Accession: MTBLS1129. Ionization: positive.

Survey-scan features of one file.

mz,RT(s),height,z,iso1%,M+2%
101.950,391,6.1e3,-,-,-
400.304,391,4.8e3,1,25,-
564.297,391,4.7e3,-,-,-
327.289,391,4.3e3,1,24,-
572.370,391,3.5e4,1,26,-
594.352,391,1.4e4,1,27,-
548.372,391,8.0e3,1,27,-
260.133,392,6.7e3,-,-,-
305.662,392,6.0e3,2,38,-
518.257,392,2.5e4,1,22,-
480.530,392,1.4e4,-,-,-
300.991,392,7.1e3,1,16,14
304.300,393,9.7e3,-,-,-
274.653,393,5.8e3,-,-,-
427.304,393,5.5e3,-,-,-
468.309,393,1.1e4,1,26,-
406.270,393,8.5e3,-,-,-
399.176,393,7.5e3,1,24,-
508.304,393,4.5e3,-,-,-
524.296,394,2.0e4,1,25,-
301.140,394,6.2e3,-,-,-
272.933,394,4.7e3,-,-,-
411.094,394,1.6e4,1,30,20
255.945,394,9.8e3,-,-,-
184.002,394,6.5e3,-,-,-
274.656,395,7.0e3,-,-,-
239.969,395,6.6e3,-,-,-
142.977,395,1.5e4,-,-,-
143.996,395,1.4e4,-,-,-
510.355,395,5.2e4,1,20,-
512.307,396,4.3e3,2,56,-
342.336,397,4.0e4,1,20,-
283.261,397,5.2e3,-,-,-
252.640,397,4.4e3,-,-,-
506.326,397,2.4e4,1,26,-
482.234,397,1.3e4,-,-,-
483.287,397,1.1e4,2,54,-
270.605,397,7.4e3,-,-,-
165.986,397,5.1e3,-,-,-
310.309,397,4.3e3,1,27,-
464.532,398,6.8e4,1,6,-
502.261,398,6.1e4,1,19,-
251.636,398,5.9e4,2,24,-
459.219,398,5.7e4,1,17,-
464.703,398,1.9e4,-,-,-
292.300,398,1.2e4,1,20,-
443.250,398,9.8e3,-,-,-
520.231,398,7.3e3,1,35,43
441.210,398,5.9e3,1,21,-
530.359,398,1.8e4,1,23,-
273.667,398,1.2e4,2,31,-
243.644,398,8.4e3,2,42,-
565.254,398,7.4e3,1,22,-
326.378,398,4.3e3,1,23,-
570.353,398,5.9e4,1,21,-
780.506,398,6.1e3,1,38,-
525.310,398,4.8e3,-,-,-
632.322,399,5.4e3,1,33,-
293.662,399,2.5e4,2,30,-
854.580,399,6.3e3,1,44,-
450.296,399,1.4e4,1,18,-
507.363,399,5.2e3,-,-,-
490.290,399,1.4e4,1,23,-
253.633,399,1.1e4,2,26,-
463.211,399,4.3e3,-,-,-
440.409,400,3.5e4,1,25,4
414.357,400,6.5e3,1,25,-
217.104,400,4.4e3,-,-,-
810.556,400,1.1e4,1,42,17
736.482,400,7.7e3,1,38,-
239.969,400,6.4e3,-,-,-
358.367,400,5.6e3,1,22,19
217.107,400,4.6e3,-,-,-
283.661,401,4.4e3,-,-,-
316.630,401,4.4e3,-,-,-
274.656,401,3.2e4,2,27,-
766.529,401,1.9e4,1,36,9
594.306,401,1.1e4,1,25,8
510.585,401,7.6e3,-,-,-
331.262,401,4.9e3,-,-,-
369.350,402,3.1e4,-,-,-
692.454,402,7.7e3,1,33,-
506.318,402,5.0e3,1,33,-
368.352,402,7.0e4,-,-,-
722.504,402,2.8e4,1,35,9
309.278,402,6.6e3,-,-,-
371.276,403,4.1e4,1,18,2
305.269,403,3.9e4,1,16,4
349.295,403,2.4e4,-,-,-
350.325,403,2.0e4,1,17,-
151.096,403,8.0e3,-,-,-
394.349,403,4.7e3,1,28,-
343.223,403,7.6e3,1,23,-
464.532,403,5.6e4,1,4,-
251.636,403,4.7e4,2,23,-
502.260,403,4.6e4,1,19,-
464.702,403,1.2e4,-,-,-
292.300,403,1.1e4,1,21,-
520.232,403,7.0e3,1,31,-
483.287,403,6.9e3,2,62,-
293.611,403,6.0e3,2,32,-
270.609,403,5.9e3,-,-,-
441.211,403,5.0e3,1,20,-
459.219,404,4.2e4,1,17,-
678.477,404,3.4e4,1,31,7
245.635,404,1.3e4,-,-,-
228.233,404,1.1e4,-,-,-
482.234,404,1.1e4,-,-,-
683.433,404,5.5e3,1,28,-
530.358,404,5.2e3,1,23,-
570.246,404,5.0e3,1,32,-
508.375,404,2.5e4,1,22,-
648.433,404,5.7e3,1,40,-
565.254,404,5.6e3,1,23,-
447.218,404,5.2e3,-,-,-
474.294,404,1.6e4,1,25,-
634.453,404,3.8e4,1,30,6
506.358,405,1.0e4,-,-,-
490.263,405,7.9e3,1,21,-
494.359,405,7.7e3,1,23,-
639.407,405,6.2e3,1,31,-
523.233,406,7.3e3,-,-,-
595.381,406,7.1e3,1,30,-
590.426,406,3.4e4,1,28,6
604.404,406,5.4e3,1,33,-
313.273,406,8.6e3,1,19,-
507.267,406,5.9e3,-,-,-
494.320,407,7.9e3,-,-,-
239.966,407,6.2e3,-,-,-
128.019,407,7.7e3,-,-,-
551.356,407,7.1e3,1,32,-
546.400,408,2.5e4,1,28,-
677.340,408,5.8e3,1,33,-
536.370,408,1.2e4,-,-,-
167.011,408,1.1e4,-,-,-
534.391,408,5.8e3,1,18,-
264.640,408,5.5e3,-,-,-
512.307,408,9.1e3,1,23,9
485.234,408,4.9e3,-,-,-
560.380,408,4.6e3,1,29,-
502.373,409,1.2e4,1,24,-
507.328,409,8.4e3,-,-,-
463.302,409,7.9e3,-,-,-
458.347,409,5.1e3,1,30,-
419.277,410,6.9e3,1,23,-
239.969,410,6.0e3,-,-,-
644.378,410,4.5e3,1,28,-
81.521,410,1.7e4,-,-,-
375.249,410,6.2e3,1,20,-
134.117,410,6.2e3,-,-,-
516.353,411,4.7e3,1,26,-
474.293,411,4.2e4,1,18,-
245.635,411,2.4e4,2,23,-
452.530,411,2.1e4,-,-,-
490.260,411,2.0e4,-,-,-
447.217,411,1.0e4,1,19,-
470.233,411,4.6e3,-,-,-
280.300,411,5.7e3,1,21,-
574.387,411,5.5e3,1,30,-
246.135,411,5.5e3,-,-,-
431.254,412,5.5e3,-,-,-
496.374,412,8.0e3,1,25,-
324.289,412,4.6e3,1,22,-
494.360,412,7.7e3,1,21,-
477.231,413,8.0e3,-,-,-
260.641,413,2.2e4,-,-,-
520.273,413,1.7e4,1,20,-
360.361,413,1.0e4,1,24,-
504.305,413,3.7e4,1,20,-
566.276,413,4.7e3,1,36,-
450.353,414,8.6e3,1,24,-
546.353,414,5.8e4,1,23,4
125.086,414,4.6e3,-,-,-
281.662,415,2.7e4,2,30,-
490.328,415,1.3e4,1,23,-
608.323,415,1.1e4,1,32,7
524.607,415,5.7e3,-,-,-
115.963,415,5.1e3,-,-,-
323.639,415,4.6e3,2,40,-
104.106,415,3.8e4,1,5,-
110.008,415,8.8e3,-,-,-
217.104,416,5.9e3,-,-,-
454.389,417,1.0e4,1,28,-
526.313,417,7.1e3,1,28,-
478.329,418,1.1e4,1,24,-
125.086,418,5.1e3,-,-,-
261.130,418,4.5e3,-,-,-
118.122,418,2.3e4,-,-,-
297.239,418,5.0e3,-,-,-
312.363,419,7.9e3,1,21,-
239.969,419,5.9e3,-,-,-
309.204,419,5.6e3,1,19,-
400.378,420,1.0e4,1,25,-
627.534,420,5.1e3,-,-,-
508.341,420,4.7e3,-,-,-
285.241,420,3.0e4,1,17,-
387.205,420,2.0e4,-,-,-
628.381,420,1.0e4,1,26,12
191.617,420,5.6e3,2,29,-
171.103,420,5.6e3,2,20,-
441.187,420,4.9e3,-,-,-
198.941,421,1.1e4,-,-,-
338.345,421,8.4e3,-,-,-
231.909,421,7.7e3,-,-,-
151.035,421,5.0e3,-,-,-
101.949,421,4.7e3,-,-,-
280.095,421,4.5e3,-,-,-
339.289,421,6.9e3,1,21,-
448.290,421,6.0e3,-,-,-
516.351,421,4.6e3,1,29,-
867.548,421,4.4e3,-,-,-
782.566,421,4.2e4,1,38,12
566.276,421,2.6e4,1,28,-
808.581,421,2.4e4,1,38,23
572.369,421,1.5e4,-,-,-
411.762,421,1.3e4,2,40,-
725.556,421,1.2e4,-,-,-
727.570,421,1.1e4,1,36,-
588.256,421,9.6e3,-,-,-
550.388,421,8.6e3,1,28,-
583.267,421,7.4e3,1,23,-
475.279,421,6.7e3,1,23,-
780.551,421,6.1e3,1,39,-
538.243,422,3.8e4,1,24,38
269.643,422,2.5e4,2,29,-
399.216,422,2.3e4,-,-,-
518.255,422,1.8e4,-,-,-
520.772,422,1.0e4,1,23,-
529.256,422,9.7e3,2,45,-
512.281,422,8.1e3,2,70,-
302.615,422,7.9e3,2,28,-
760.928,422,7.7e3,2,88,-
377.235,422,5.5e3,-,-,-
482.834,422,5.5e4,1,43,-
963.638,422,4.2e4,1,42,11
461.265,422,3.7e4,1,19,5
310.309,422,3.1e4,1,19,-
504.537,422,2.8e4,-,-,-
483.945,422,1.4e4,-,-,-
985.610,422,1.3e4,1,50,23
464.536,422,1.3e4,-,-,-
273.163,422,1.2e4,-,-,-
500.244,422,1.1e4,-,-,-
421.270,422,9.6e3,1,19,-
290.140,422,8.9e3,-,-,-
493.812,422,8.3e3,2,79,-
530.255,422,5.4e3,2,39,-
271.980,422,5.4e3,-,-,-
279.612,422,4.8e3,-,-,-
579.268,422,4.6e3,-,-,-
118.064,422,1.0e4,-,-,-
781.948,422,6.2e3,2,76,-
514.333,423,1.6e4,2,71,-
282.669,423,1.6e4,-,-,-
531.307,423,1.2e4,2,59,-
541.295,423,1.1e4,2,52,-
533.306,423,7.2e3,2,43,-
273.670,423,6.9e3,-,-,-
500.800,423,4.8e3,-,-,-
506.359,423,4.3e4,1,26,4
546.774,423,3.2e4,-,-,-
530.378,423,2.0e4,-,-,-
627.471,423,1.8e4,1,26,-
294.188,423,9.7e3,2,42,-
184.072,423,9.0e3,-,-,-
526.173,423,8.3e3,-,-,-
808.028,423,6.1e3,1,66,-
794.992,423,5.1e3,1,44,-
283.661,423,5.0e3,-,-,-
283.175,423,5.0e3,-,-,-
646.279,424,1.3e4,-,-,-
552.329,424,1.2e4,2,46,-
554.333,424,1.1e4,2,58,-
535.356,424,9.1e3,2,90,-
805.024,424,8.3e3,2,86,-
303.192,424,6.7e3,2,48,-
546.899,424,5.5e3,-,-,-
290.669,424,2.7e4,2,30,-
631.329,424,2.6e4,1,22,-
323.639,424,1.8e4,2,33,-
592.346,424,1.1e4,1,37,19
626.301,424,1.0e4,1,23,-
311.163,424,7.4e3,2,41,-
647.290,424,6.2e3,-,-,-
324.139,424,6.0e3,2,45,-
630.305,424,5.6e3,-,-,-
625.312,424,1.5e4,-,-,-
614.335,424,1.1e4,1,27,-
370.366,424,1.1e4,1,20,-
332.626,424,7.9e3,2,35,-
315.649,424,6.7e3,2,38,-
291.645,424,5.5e3,2,47,-
600.401,425,8.0e3,1,28,-
735.416,425,7.8e3,1,40,-
468.442,427,1.6e4,1,27,-
255.945,427,5.3e3,-,-,-
125.086,427,5.1e3,-,-,-
184.002,427,4.6e3,-,-,-
217.104,427,6.3e3,-,-,-
239.966,427,4.4e3,-,-,-
225.911,428,6.1e3,1,16,-
530.321,428,1.5e4,1,24,-
367.322,428,5.8e3,1,23,-
490.328,428,5.2e3,1,27,-
297.239,428,4.9e3,-,-,-
273.646,428,6.4e3,2,37,-
425.266,429,2.9e4,1,21,-
237.222,429,1.5e4,-,-,-
403.282,429,1.0e4,1,23,-
413.221,429,2.9e4,1,22,4
311.258,429,2.2e4,1,18,-
184.110,429,1.7e4,2,22,-
237.219,429,1.6e4,1,15,-
329.269,429,1.5e4,1,18,-
351.251,429,8.6e3,1,20,-
219.210,429,6.1e3,1,15,-
397.246,429,4.3e3,-,-,-
294.670,429,1.6e4,2,36,-
634.340,429,5.3e3,1,36,-
439.220,430,5.3e3,1,23,-
417.239,430,5.0e3,-,-,-
450.315,430,4.8e3,1,29,-
125.082,430,4.8e3,-,-,-
488.357,430,2.0e4,-,-,-
507.271,431,3.1e4,-,-,-
118.122,431,2.4e4,1,6,-
530.345,431,8.4e3,1,30,-
564.261,431,2.0e4,1,24,-
282.635,431,1.6e4,-,-,-
509.303,431,5.5e3,-,-,-
548.297,432,3.6e4,1,21,-
582.234,432,4.8e3,1,31,39
603.536,432,4.4e3,-,-,-
341.178,432,2.2e4,1,19,-
303.231,433,6.6e4,1,17,-
782.566,433,5.7e4,1,38,11
572.368,433,4.3e4,1,23,5
808.581,433,3.3e4,1,37,25
725.554,433,1.7e4,1,36,-
546.353,433,1.7e4,1,24,-
727.568,433,1.6e4,1,36,8
780.551,433,7.1e3,1,39,-
359.150,433,7.1e3,1,27,-
756.550,433,6.3e3,1,41,-
835.669,433,6.0e3,1,42,-
285.221,433,5.5e3,1,18,-
828.549,433,4.6e3,-,-,-
567.271,433,7.7e3,-,-,-
867.539,433,6.5e3,1,43,-
735.417,433,6.8e3,1,45,-
550.282,433,2.1e4,1,26,17
534.302,433,1.2e4,-,-,-
463.256,433,8.9e3,1,26,-
504.778,433,7.3e3,-,-,-
244.651,433,6.2e3,2,45,-
514.264,433,5.8e3,2,44,-
271.616,433,5.3e3,2,28,-
525.251,433,5.2e3,-,-,-
294.619,433,4.4e3,2,27,-
969.595,434,5.8e4,1,50,32
445.269,434,5.6e4,1,18,-
931.647,434,5.4e4,1,44,22
450.332,434,2.7e4,1,21,4
392.292,434,2.4e4,1,19,-
253.652,434,2.3e4,2,23,-
477.314,434,2.2e4,2,40,-
953.622,434,1.6e4,1,53,34
502.260,434,1.3e4,1,19,-
478.317,434,1.1e4,2,33,-
265.166,434,1.1e4,2,46,-
716.594,434,1.1e4,1,53,20
261.646,434,1.0e4,2,29,-
471.832,434,9.7e3,2,36,-
470.553,434,9.6e3,-,-,-
425.300,434,8.3e3,1,28,-
513.263,434,8.2e3,2,59,-
468.562,434,7.4e3,1,27,-
991.578,434,6.8e3,1,38,-
429.780,434,5.9e3,2,49,-
487.308,434,5.0e3,2,39,-
496.287,434,5.0e3,2,71,-
522.248,434,4.8e4,1,25,42
488.538,434,4.3e4,-,-,-
312.327,434,3.9e4,1,19,-
448.318,434,3.8e4,-,-,-
466.942,434,3.6e4,-,-,-
468.004,434,2.8e4,-,-,-
484.251,434,2.3e4,-,-,-
469.116,434,2.0e4,-,-,-
987.569,434,1.4e4,1,50,62
975.610,434,1.2e4,1,42,24
282.143,434,9.8e3,-,-,-
423.286,434,8.7e3,-,-,-
736.936,434,8.6e3,2,83,-
926.551,434,8.2e3,1,41,29
447.283,434,6.7e3,-,-,-
337.273,434,6.3e3,-,-,-
561.252,434,5.8e3,1,30,-
451.334,434,5.2e3,1,22,-
427.259,434,4.9e3,-,-,-
